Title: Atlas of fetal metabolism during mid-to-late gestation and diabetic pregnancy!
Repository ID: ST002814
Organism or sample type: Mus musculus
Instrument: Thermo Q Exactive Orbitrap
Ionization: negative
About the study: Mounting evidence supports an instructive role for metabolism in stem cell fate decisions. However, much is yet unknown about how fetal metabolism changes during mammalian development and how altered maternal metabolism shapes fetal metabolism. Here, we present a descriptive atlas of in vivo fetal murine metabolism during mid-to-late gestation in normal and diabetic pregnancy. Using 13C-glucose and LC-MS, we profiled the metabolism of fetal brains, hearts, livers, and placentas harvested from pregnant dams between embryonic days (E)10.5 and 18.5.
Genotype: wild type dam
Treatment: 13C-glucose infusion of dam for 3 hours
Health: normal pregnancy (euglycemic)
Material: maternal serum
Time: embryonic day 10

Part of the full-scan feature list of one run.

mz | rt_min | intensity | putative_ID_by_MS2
70.0658 | 1.63 | 6.0e5 |
145.0489 | 1.63 | 5.9e5 |
279.1833 | 1.63 | 5.8e5 |
239.2003 | 1.63 | 5.7e5 |
254.2477 | 1.68 | 1.7e7 |
385.1638 | 1.68 | 2.2e6 |
280.2135 | 1.68 | 2.1e6 |
171.1373 | 1.68 | 2.1e6 |
213.1481 | 1.68 | 2.1e6 |
211.1323 | 1.68 | 1.6e6 |
401.1583 | 1.68 | 1.5e6 |
269.1383 | 1.68 | 1.4e6 |
226.2162 | 1.68 | 1.2e6 |
280.3106 | 1.68 | 1.2e6 |
314.2686 | 1.68 | 1.2e6 |
271.2267 | 1.68 | 1.1e6 |
310.2375 | 1.68 | 8.9e5 |
185.1531 | 1.68 | 8.8e5 |
215.1637 | 1.68 | 6.0e5 |
417.1534 | 1.72 | 1.0e7 |
253.1434 | 1.72 | 1.5e6 |
280.3861 | 1.72 | 1.4e6 |
280.2760 | 1.72 | 1.0e6 |
312.2530 | 1.72 | 7.8e5 |
187.1323 | 1.72 | 7.7e5 |
169.1217 | 1.72 | 6.9e5 |
313.2365 | 1.72 | 6.8e5 |
580.3225 | 1.77 | 7.2e6 |
584.3539 | 1.77 | 5.5e6 |
157.1216 | 1.77 | 5.2e6 |
155.1059 | 1.77 | 3.1e6 |
604.3225 | 1.77 | 2.7e6 |
582.3390 | 1.77 | 1.8e6 |
628.3223 | 1.77 | 1.3e6 |
311.2212 | 1.77 | 1.2e6 |
452.2759 | 1.77 | 6.2e5 |
556.3225 | 1.82 | 1.0e7 |
199.0054 | 1.82 | 9.3e6 |
143.1059 | 1.82 | 5.9e6 |
233.0752 | 1.82 | 2.8e6 |
321.0420 | 1.82 | 2.2e6 |
467.1578 | 1.82 | 7.7e5 |
328.2476 | 1.82 | 7.2e5 |
99.0434 | 1.82 | 7.2e5 |
155.0696 | 1.82 | 7.0e5 |
148.9508 | 1.86 | 5.3e6 |
431.1326 | 1.86 | 1.9e6 |
239.1750 | 1.86 | 1.4e6 |
345.2052 | 1.86 | 9.1e5 |
361.2003 | 1.86 | 8.5e5 |
465.1423 | 1.86 | 6.7e5 |
170.1169 | 1.86 | 6.1e5 |
187.0054 | 1.91 | 1.0e7 |
129.0904 | 1.91 | 6.1e6 |
142.0982 | 1.91 | 2.2e6 |
285.2056 | 1.91 | 1.6e6 |
159.1009 | 1.91 | 1.4e6 |
415.1378 | 1.91 | 1.2e6 |
232.0674 | 1.91 | 8.0e5 |
253.0705 | 1.91 | 7.3e5 |
391.2834 | 1.91 | 6.6e5 |
190.1433 | 1.96 | 3.8e6 |
153.0176 | 1.96 | 3.7e6 |
141.0904 | 1.96 | 1.4e6 |
377.2678 | 1.96 | 1.4e6 |
283.1903 | 1.96 | 1.0e6 |
300.1803 | 1.96 | 8.9e5 |
171.1010 | 1.96 | 6.6e5 |
115.0748 | 2.01 | 2.2e7 |
135.0434 | 2.01 | 1.7e7 |
129.0540 | 2.01 | 9.6e6 |
199.1436 | 2.01 | 9.2e6 |
254.1150 | 2.01 | 2.5e6 |
407.2782 | 2.01 | 2.5e6 |
275.0677 | 2.01 | 2.4e6 |
206.0807 | 2.01 | 1.3e6 |
299.1121 | 2.01 | 1.2e6 |
149.0590 | 2.01 | 9.7e5 |
257.1745 | 2.01 | 8.3e5 |
181.1330 | 2.01 | 5.7e5 |
112.9839 | 2.05 | 4.6e6 |
172.9897 | 2.15 | 1.3e7 |
103.0384 | 2.15 | 9.2e5 |
148.9992 | 2.20 | 2.4e6 |
101.0591 | 2.20 | 2.0e6 |
131.0696 | 2.20 | 7.8e5 |
166.0526 | 2.25 | 2.7e6 |
115.0384 | 2.25 | 8.7e5 |
178.0493 | 2.30 | 1.1e6 |
121.0278 | 2.46 | 6.0e5 |
188.9847 | 2.51 | 5.1e6 |
133.0853 | 2.51 | 1.9e6 |
125.0339 | 2.56 | 1.3e6 |
117.0540 | 2.67 | 1.3e6 |
188.0700 | 2.67 | 8.3e5 |
87.0435 | 2.82 | 1.1e6 |
103.0384 | 3.03 | 1.6e6 |
111.0184 | 3.08 | 1.6e6 |
204.0651 | 3.24 | 3.4e6 |
261.0426 | 3.24 | 1.2e6 |
103.0384 | 3.30 | 4.9e6 |
212.0008 | 3.51 | 9.9e6 |
218.1019 | 3.62 | 8.4e5 |
166.0163 | 3.94 | 1.7e6 |
89.0228 | 3.94 | 1.2e6 |
104.0417 | 4.00 | 1.7e6 |
103.0383 | 4.05 | 3.4e7 |
92.0328 | 4.05 | 4.0e6 |
181.0490 | 4.05 | 1.2e6 |
164.0700 | 4.11 | 6.9e6 |
166.0526 | 4.11 | 2.9e6 |
90.0261 | 4.16 | 6.4e6 |
82.9525 | 4.16 | 7.6e5 |
89.0319 | 4.21 | 8.8e5 |
89.0450 | 4.21 | 7.3e5 |
91.0383 | 4.21 | 6.7e5 |
89.0227 | 4.26 | 6.7e7 |
135.0645 | 4.26 | 1.3e6 |
92.0328 | 4.32 | 1.8e7 |
90.0261 | 4.32 | 9.1e6 |
166.0526 | 4.32 | 3.0e6 |
187.0403 | 4.32 | 1.2e6 |
89.0138 | 4.32 | 9.3e5 |
89.0450 | 4.32 | 7.1e5 |
190.0503 | 4.32 | 6.3e5 |
89.0332 | 4.32 | 5.9e5 |
89.0202 | 4.32 | 5.8e5 |
91.0384 | 4.37 | 1.2e6 |
89.0316 | 4.37 | 9.3e5 |
89.0001 | 4.37 | 7.5e5 |
92.0328 | 4.47 | 1.2e7 |
193.0701 | 4.53 | 4.1e6 |
94.9789 | 4.53 | 2.4e6 |
169.0965 | 4.53 | 6.6e5 |
130.0856 | 4.58 | 1.3e7 |
128.0336 | 4.58 | 1.3e6 |
152.0005 | 4.58 | 9.4e5 |
116.0336 | 4.58 | 7.1e5 |
103.0132 | 4.69 | 2.0e6 |
146.9642 | 4.79 | 1.2e6 |
148.0420 | 4.79 | 1.0e6 |
155.0081 | 4.90 | 7.5e5 |
173.0551 | 4.90 | 5.8e5 |
148.0421 | 5.01 | 3.7e6 |
187.0708 | 5.01 | 6.5e5 |
146.0442 | 5.06 | 9.4e5 |
203.0810 | 5.17 | 7.1e6 |
124.9897 | 5.22 | 3.6e6 |
373.0010 | 5.22 | 9.5e5 |
632.1697 | 5.32 | 1.1e6 |
325.0346 | 5.32 | 1.1e6 |
103.0132 | 5.37 | 6.1e5 |
199.0360 | 5.42 | 6.6e7 |
399.0805 | 5.42 | 2.6e7 |
407.0662 | 5.42 | 7.1e5 |
621.1065 | 5.42 | 5.9e5 |
163.0595 | 5.47 | 3.7e6 |
421.0625 | 5.47 | 7.8e5 |
391.0629 | 5.52 | 1.7e6 |
191.0181 | 5.63 | 6.8e6 |
116.0700 | 5.63 | 6.4e6 |
129.0176 | 5.63 | 2.7e6 |
443.1050 | 5.63 | 6.9e5 |
243.0609 | 5.68 | 9.4e5 | Pseudouridine, C9H12N2O6 [M-H]-
166.0527 | 5.78 | 2.4e6 |
373.0010 | 5.78 | 1.0e6 |
151.0244 | 5.78 | 9.0e5 |
114.0544 | 5.99 | 1.8e6 |
180.0651 | 6.16 | 2.5e6 |
94.9790 | 6.31 | 2.3e6 |
222.0969 | 6.31 | 6.2e5 |
173.0915 | 6.37 | 2.1e6 |
146.0442 | 6.42 | 1.2e6 |
335.0479 | 6.53 | 1.1e6 | C10H7N8O6-
96.9681 | 6.53 | 7.6e5 |
80.9152 | 6.58 | 8.0e5 |
78.9172 | 6.58 | 7.1e5 |
167.0194 | 6.69 | 1.1e7 |
135.0282 | 6.69 | 1.0e7 |
246.9460 | 6.69 | 1.8e6 |
252.8828 | 6.69 | 9.5e5 |
254.8808 | 6.69 | 9.2e5 |
157.0345 | 6.69 | 8.8e5 |
96.9681 | 6.80 | 2.0e7 |
208.9331 | 6.80 | 3.3e6 |
210.9302 | 6.80 | 1.3e6 |
330.9172 | 6.80 | 8.2e5 |
650.1357 | 6.80 | 7.8e5 |
138.8736 | 6.80 | 6.7e5 |
312.9069 | 6.80 | 6.3e5 |
136.8758 | 6.80 | 5.9e5 |
247.0923 | 6.85 | 2.6e6 |
236.9615 | 6.85 | 1.8e6 |
217.0465 | 6.85 | 1.7e6 |
92.9264 | 6.85 | 8.1e5 |
94.9234 | 6.85 | 6.4e5 |
114.0291 | 6.85 | 5.9e5 |
96.9681 | 6.90 | 2.6e7 |
157.0351 | 6.90 | 2.1e7 |
118.0493 | 6.90 | 9.1e6 |
193.0118 | 6.90 | 4.2e6 |
80.9152 | 6.90 | 2.6e6 |
78.9173 | 6.90 | 2.4e6 |
246.0559 | 6.90 | 1.4e6 |
308.0974 | 6.90 | 7.4e5 |
283.0285 | 6.90 | 6.2e5 |
319.0047 | 6.90 | 5.9e5 |
203.0658 | 6.95 | 4.7e6 |
170.8316 | 6.95 | 2.1e6 |
168.8346 | 6.95 | 1.4e6 |
215.0314 | 7.00 | 7.5e7 |
221.0515 | 7.00 | 3.1e7 |
217.0287 | 7.00 | 2.6e7 |
223.0485 | 7.00 | 1.0e7 |
218.0413 | 7.00 | 7.8e6 |
258.9810 | 7.00 | 5.3e6 |
219.0352 | 7.00 | 3.6e6 |
266.9992 | 7.00 | 2.1e6 |
265.0012 | 7.00 | 2.0e6 |
222.0451 | 7.00 | 9.7e5 |
262.9856 | 7.00 | 7.5e5 |
195.0495 | 7.05 | 2.5e7 |
198.0595 | 7.05 | 2.5e6 |
201.0696 | 7.05 | 1.1e6 |
381.0703 | 7.05 | 9.4e5 |
165.0388 | 7.10 | 1.3e6 |
197.8064 | 7.10 | 1.1e6 |
383.0979 | 7.10 | 1.0e6 |
195.8094 | 7.10 | 9.4e5 |
154.0605 | 7.15 | 1.1e7 |
216.0348 | 7.25 | 1.9e7 |
217.0375 | 7.25 | 1.1e7 |
218.0319 | 7.25 | 6.0e6 |
89.0228 | 7.25 | 5.6e6 |
220.0479 | 7.25 | 2.7e6 |
220.0385 | 7.25 | 2.5e6 |
214.9969 | 7.25 | 6.9e5 |
369.1094 | 7.31 | 9.0e5 |
88.0388 | 7.36 | 4.0e6 |
130.0605 | 7.36 | 3.8e6 |
367.1030 | 7.36 | 2.4e6 |
373.1233 | 7.36 | 2.1e6 |
310.1241 | 7.36 | 1.3e6 |
368.1061 | 7.36 | 1.2e6 |
123.9696 | 7.36 | 8.2e5 |
370.1131 | 7.36 | 7.3e5 |
120.0366 | 7.36 | 5.7e5 |
179.0545 | 7.41 | 7.4e6 |
304.0694 | 7.41 | 7.4e6 |
89.0228 | 7.41 | 6.3e6 |
113.0227 | 7.41 | 3.7e6 |
185.0746 | 7.41 | 3.1e6 |
101.0227 | 7.41 | 3.1e6 |
92.0328 | 7.41 | 2.7e6 |
119.0333 | 7.41 | 2.3e6 |
71.0123 | 7.41 | 2.0e6 |
180.0579 | 7.41 | 1.8e6 |
161.0438 | 7.41 | 1.7e6 |
118.0395 | 7.41 | 1.4e6 |
143.0333 | 7.41 | 1.3e6 |
123.9901 | 7.41 | 1.2e6 |
359.1178 | 7.41 | 1.1e6 |
105.0362 | 7.41 | 1.1e6 |
365.1377 | 7.41 | 1.0e6 |
181.0613 | 7.41 | 1.0e6 |
74.0223 | 7.41 | 1.0e6 |
124.0416 | 7.41 | 9.6e5 |
114.0261 | 7.41 | 9.4e5 |
123.9681 | 7.41 | 9.3e5 |
123.0467 | 7.41 | 9.2e5 |
307.0794 | 7.41 | 8.6e5 |
167.0640 | 7.41 | 7.9e5 |
124.0104 | 7.41 | 7.1e5 |
79.9553 | 7.41 | 7.0e5 |
102.0261 | 7.41 | 6.6e5 |
366.1071 | 7.41 | 6.6e5 |
131.0333 | 7.41 | 6.3e5 |
124.0056 | 7.46 | 1.1e8 |
249.0208 | 7.46 | 5.0e6 |
310.0895 | 7.46 | 2.9e6 |
125.0090 | 7.46 | 2.3e6 |
182.0646 | 7.46 | 8.0e5 |
125.0051 | 7.46 | 7.2e5 |
360.1212 | 7.46 | 6.0e5 |
346.0541 | 7.51 | 2.2e6 |
145.0602 | 7.56 | 3.2e7 |
148.0702 | 7.56 | 1.2e6 |
271.0028 | 7.56 | 1.2e6 |
124.0429 | 7.56 | 8.7e5 |
127.0496 | 7.56 | 7.5e5 |
325.1236 | 7.61 | 4.9e6 |
326.1271 | 7.61 | 2.3e6 |
331.1438 | 7.61 | 2.1e6 |
269.0618 | 7.61 | 2.1e6 |
131.0445 | 7.61 | 2.1e6 |
327.1303 | 7.61 | 1.7e6 |
328.1337 | 7.61 | 1.1e6 |
165.0177 | 7.61 | 8.4e5 |
247.0923 | 7.66 | 5.7e6 |
395.1287 | 7.66 | 1.9e6 |
175.0708 | 7.66 | 1.1e6 |
383.0981 | 7.66 | 8.4e5 |
401.1489 | 7.66 | 7.6e5 |
340.0802 | 7.66 | 7.1e5 |
215.0659 | 7.72 | 3.7e7 |
132.0285 | 7.72 | 1.9e7 |
263.0080 | 7.72 | 2.0e6 |
286.0590 | 7.72 | 1.7e6 |
245.0112 | 7.72 | 1.0e6 |
305.0977 | 7.72 | 8.5e5 |
290.0982 | 7.76 | 1.1e6 |
188.0549 | 7.76 | 1.0e6 |
509.0910 | 7.81 | 1.6e6 |
545.1020 | 7.81 | 1.2e6 |
462.0657 | 7.86 | 1.5e6 |
163.9860 | 7.86 | 1.5e6 |
328.8748 | 7.86 | 9.6e5 |
163.9556 | 7.86 | 8.5e5 |
896.9001 | 7.86 | 6.2e5 |
290.9540 | 7.86 | 5.9e5 |
329.0289 | 7.91 | 2.9e8 |
164.0098 | 7.91 | 1.8e8 |
659.0647 | 7.91 | 1.4e7 |
721.0652 | 7.91 | 1.1e7 |
333.0215 | 7.91 | 5.8e6 |
494.0467 | 7.91 | 5.6e6 |
166.0063 | 7.91 | 3.6e6 |
989.1018 | 7.91 | 1.3e6 |
291.0297 | 7.91 | 1.2e6 |
659.5661 | 7.91 | 1.0e6 |
351.0105 | 7.91 | 7.9e5 |
82.2574 | 7.91 | 7.1e5 |
73.2306 | 7.91 | 6.5e5 |
290.9461 | 7.91 | 6.2e5 |
663.0578 | 7.91 | 6.2e5 |
824.0836 | 7.91 | 6.0e5 |
291.0822 | 7.96 | 1.7e8 |
643.0874 | 7.96 | 1.2e7 |
486.0580 | 7.96 | 3.4e6 |
651.0763 | 7.96 | 2.0e6 |
329.0930 | 7.96 | 1.9e6 |
164.0332 | 7.96 | 1.8e6 |
705.0877 | 7.96 | 1.3e6 |
973.1240 | 7.96 | 1.2e6 |
164.5087 | 7.96 | 1.1e6 |
164.0041 | 7.96 | 1.1e6 |
165.0079 | 7.96 | 1.1e6 |
145.0364 | 7.96 | 7.1e5 |
104.0336 | 7.96 | 6.0e5 |
156.0212 | 8.01 | 4.8e7 |
157.0199 | 8.01 | 6.5e6 |
248.0173 | 8.01 | 2.0e6 |
146.0441 | 8.01 | 1.1e6 |
247.0161 | 8.01 | 8.7e5 |
313.1113 | 8.01 | 8.5e5 |
328.9582 | 8.01 | 8.4e5 |
478.0694 | 8.01 | 8.2e5 |
291.0234 | 8.01 | 7.1e5 |
313.0324 | 8.01 | 6.3e5 |
313.0664 | 8.01 | 5.9e5 |
313.0515 | 8.06 | 1.2e8 | C8H13N2O11-
497.0420 | 8.06 | 5.7e6 |
627.1098 | 8.06 | 3.9e6 |
495.0394 | 8.06 | 2.7e6 |
496.0415 | 8.06 | 2.6e6 |
291.1389 | 8.06 | 8.7e5 |
247.5170 | 8.06 | 7.5e5 |
157.5214 | 8.06 | 6.0e5 |
174.0868 | 8.17 | 2.7e6 |
174.0392 | 8.17 | 1.4e6 |
131.0809 | 8.17 | 9.0e5 |
343.9932 | 8.22 | 1.0e7 |
341.9977 | 8.22 | 6.2e5 |
315.0401 | 8.27 | 1.0e7 |
352.9952 | 8.27 | 3.3e6 |
356.9907 | 8.27 | 1.2e6 |
159.0282 | 8.27 | 9.6e5 |
175.9932 | 8.27 | 8.1e5 |
94.9790 | 8.32 | 2.1e6 |
233.0766 | 8.38 | 5.3e6 |
255.0461 | 8.38 | 3.3e6 |
215.0659 | 8.38 | 2.4e6 |
171.0048 | 8.38 | 1.2e6 |
347.9991 | 8.43 | 5.0e6 |
173.4952 | 8.43 | 1.1e6 |
347.0014 | 8.48 | 4.6e6 |
348.9960 | 8.48 | 1.6e6 |
426.0203 | 8.48 | 1.1e6 |
172.9963 | 8.48 | 1.0e6 |
401.0553 | 8.48 | 6.7e5 |
191.0182 | 8.53 | 5.6e6 |
129.0176 | 8.53 | 2.4e6 |
209.0288 | 8.53 | 2.1e6 |
239.0153 | 8.53 | 9.9e5 |
210.0271 | 8.53 | 5.8e5 |
147.0283 | 8.59 | 4.8e6 |
117.0177 | 8.64 | 2.0e6 |
160.0235 | 8.75 | 2.7e6 |
261.0717 | 8.75 | 1.7e6 |
145.0126 | 8.86 | 6.8e6 |
